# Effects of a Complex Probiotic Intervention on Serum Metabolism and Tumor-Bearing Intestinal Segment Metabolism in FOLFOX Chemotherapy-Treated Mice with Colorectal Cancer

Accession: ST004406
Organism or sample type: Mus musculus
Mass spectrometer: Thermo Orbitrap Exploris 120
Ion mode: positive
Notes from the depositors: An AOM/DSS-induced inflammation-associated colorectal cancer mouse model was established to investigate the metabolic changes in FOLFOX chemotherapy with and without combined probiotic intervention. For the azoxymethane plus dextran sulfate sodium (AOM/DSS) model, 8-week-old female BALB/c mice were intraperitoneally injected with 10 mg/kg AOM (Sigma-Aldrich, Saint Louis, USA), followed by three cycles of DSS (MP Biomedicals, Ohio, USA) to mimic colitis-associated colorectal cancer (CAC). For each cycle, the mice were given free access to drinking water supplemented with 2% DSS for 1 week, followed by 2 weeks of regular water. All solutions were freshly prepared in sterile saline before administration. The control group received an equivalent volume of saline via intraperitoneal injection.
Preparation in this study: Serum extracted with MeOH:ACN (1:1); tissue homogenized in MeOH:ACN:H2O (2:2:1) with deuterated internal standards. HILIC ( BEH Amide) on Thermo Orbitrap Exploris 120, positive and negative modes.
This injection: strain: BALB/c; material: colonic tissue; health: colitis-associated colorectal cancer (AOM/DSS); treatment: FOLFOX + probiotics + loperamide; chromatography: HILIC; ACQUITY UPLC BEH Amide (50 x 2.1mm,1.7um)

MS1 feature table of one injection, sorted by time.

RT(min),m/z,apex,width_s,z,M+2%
0.50,286.176,3.1e5,7,-,-
0.50,162.997,2.9e5,5,-,-
0.50,155.081,2.8e5,4,-,-
0.50,266.930,2.6e5,5,-,-
0.50,446.976,2.5e5,4,-,-
0.50,170.071,2.5e5,9,-,-
0.50,272.233,2.4e5,4,-,-
0.50,359.229,2.3e5,6,-,-
0.50,214.155,2.2e5,3,-,-
0.50,382.295,2.2e5,6,-,-
0.52,380.279,1.8e6,5,1,-
0.52,274.176,1.5e6,6,1,-
0.52,205.118,1.3e6,9,-,-
0.52,317.211,1.1e6,6,-,-
0.52,493.225,9.7e5,5,1,35
0.52,86.060,8.2e5,3,-,-
0.52,375.213,4.2e5,5,-,-
0.52,364.186,3.7e5,6,-,-
0.52,349.183,3.4e5,3,-,-
0.52,84.081,3.0e5,15,-,-
0.52,289.118,2.2e5,4,-,-
0.53,477.230,2.2e6,5,1,31
0.53,280.263,1.6e6,5,1,-
0.53,229.154,5.9e5,5,-,-
0.53,581.239,5.1e5,7,1,-
0.53,81.045,3.7e5,11,-,-
0.53,409.183,3.3e5,3,-,-
0.53,371.227,3.1e5,3,-,-
0.53,97.039,3.0e5,9,-,-
0.53,286.274,2.8e5,3,-,-
0.53,183.061,2.8e5,9,-,-
0.53,88.050,2.7e5,15,-,-
0.54,296.135,2.7e6,4,1,-
0.54,171.055,9.8e5,9,-,-
0.54,350.087,9.5e5,3,-,-
0.54,388.043,6.5e5,3,-,-
0.54,140.002,6.3e5,11,-,-
0.54,367.113,5.0e5,3,-,-
0.54,128.143,4.6e5,16,-,-
0.54,136.062,3.2e5,6,-,-
0.55,110.071,1.6e6,8,-,-
0.55,116.070,1.5e6,4,-,-
0.55,337.085,1.3e6,5,-,-
0.55,145.097,1.2e6,4,-,-
0.55,353.232,7.0e5,5,-,-
0.55,129.066,7.0e5,7,-,-
0.55,296.099,6.2e5,5,-,-
0.55,122.081,5.6e5,15,-,-
0.55,70.029,5.3e5,7,-,-
0.55,146.060,5.0e5,9,-,-
0.55,717.569,4.6e5,3,-,-
0.55,140.118,4.5e5,9,-,-
0.55,386.272,4.2e5,5,-,-
0.55,130.159,3.6e5,15,-,-
0.55,135.044,3.5e5,7,-,-
0.55,233.092,3.4e5,7,-,-
0.55,122.071,2.8e5,11,-,-
0.56,432.280,3.0e6,5,1,-
0.56,370.258,2.7e6,7,1,-
0.56,242.284,2.5e6,3,1,-
0.56,88.112,1.6e6,9,-,-
0.56,231.134,1.5e6,3,1,-
0.56,813.683,1.5e6,3,1,-
0.56,811.665,1.5e6,3,1,-
0.56,260.160,1.3e6,10,-,-
0.56,165.051,1.3e6,11,-,-
0.56,330.202,8.8e5,4,-,-
0.56,360.256,8.5e5,3,-,-
0.56,117.102,8.3e5,3,-,-
0.56,260.124,7.8e5,3,-,-
0.56,181.028,7.6e5,11,-,-
0.56,88.076,6.7e5,9,-,-
0.56,87.055,6.5e5,3,-,-
0.56,115.050,6.4e5,3,-,-
0.56,754.535,6.1e5,2,-,-
0.56,458.471,5.4e5,3,-,-
0.56,276.155,4.9e5,4,-,-
0.56,705.590,4.2e5,3,-,-
0.56,424.305,4.2e5,3,-,-
0.56,363.253,3.9e5,3,-,-
0.56,318.214,3.1e5,6,-,-
0.56,299.200,2.9e5,7,-,-
0.57,884.613,2.9e6,3,1,-
0.57,840.588,2.2e6,3,1,-
0.57,153.066,1.9e6,3,-,-
0.57,476.306,1.9e6,3,1,-
0.57,92.734,1.6e6,3,-,-
0.57,238.089,1.4e6,3,-,-
0.57,846.638,1.3e6,3,-,-
0.57,221.113,1.2e6,4,-,-
0.57,520.332,1.1e6,3,-,-
0.57,246.144,9.9e5,5,-,-
0.57,804.591,8.5e5,3,-,-
0.57,87.176,4.9e5,3,-,-
0.58,85.175,2.7e6,3,-,-
0.58,780.590,2.6e6,3,1,-
0.58,92.845,2.0e6,3,-,-
0.58,848.655,1.7e6,3,-,-
0.58,88.402,1.7e6,3,-,-
0.58,90.957,1.6e6,3,-,-
